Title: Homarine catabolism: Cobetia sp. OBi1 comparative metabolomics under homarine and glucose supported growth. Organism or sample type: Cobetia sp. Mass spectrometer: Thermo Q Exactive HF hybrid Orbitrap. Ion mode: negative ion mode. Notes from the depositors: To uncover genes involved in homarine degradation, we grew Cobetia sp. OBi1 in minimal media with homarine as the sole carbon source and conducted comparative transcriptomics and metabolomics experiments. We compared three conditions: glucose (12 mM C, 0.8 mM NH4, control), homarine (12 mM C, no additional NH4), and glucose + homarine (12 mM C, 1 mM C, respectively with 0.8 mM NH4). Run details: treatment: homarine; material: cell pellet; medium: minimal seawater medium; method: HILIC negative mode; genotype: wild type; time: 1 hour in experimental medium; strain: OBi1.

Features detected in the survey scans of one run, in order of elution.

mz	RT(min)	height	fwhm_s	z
115.075	13.95	1.9e5	249	-
227.058	13.97	2.9e5	6	-
61.009	13.97	1.8e5	23	-
88.003	14.00	2.8e5	116	-
121.028	14.07	1.8e5	8	-
123.055	14.09	2.2e5	4	-
66.008	14.09	2.2e5	8	-
136.939	14.09	2.0e5	17	-
113.034	14.09	1.4e5	65	-
162.066	14.09	1.4e5	4	-
227.053	14.09	1.3e5	7	-
114.018	14.09	1.2e5	94	-
76.003	14.09	1.2e5	10	-
76.987	14.09	1.1e5	5	-
212.131	14.09	7.1e4	10	-
107.043	14.10	2.9e5	4	-
96.712	14.10	2.8e5	5	-
130.040	14.10	2.5e5	9	-
120.056	14.10	2.5e5	7	-
131.035	14.10	2.0e5	9	-
111.055	14.10	2.0e5	5	-
118.040	14.10	1.9e5	5	-
171.067	14.10	1.9e5	6	-
150.066	14.10	1.9e5	7	-
157.051	14.10	1.7e5	5	-
65.997	14.10	1.3e5	3	-
144.056	14.10	1.3e5	4	-
138.984	14.10	1.1e5	9	-
215.009	14.10	8.8e4	13	-
179.882	14.14	7.1e4	14	-
339.904	14.16	9.5e4	17	-
506.968	14.16	9.3e4	6	-
129.091	14.16	7.9e4	98	-
284.268	14.16	7.0e4	29	-
61.036	14.17	6.1e4	9	-
115.002	14.17	5.5e4	106	-
212.876	14.17	5.3e4	33	-
259.839	14.19	2.1e5	14	-
196.885	14.19	2.0e5	19	-
249.970	14.19	5.0e4	9	-
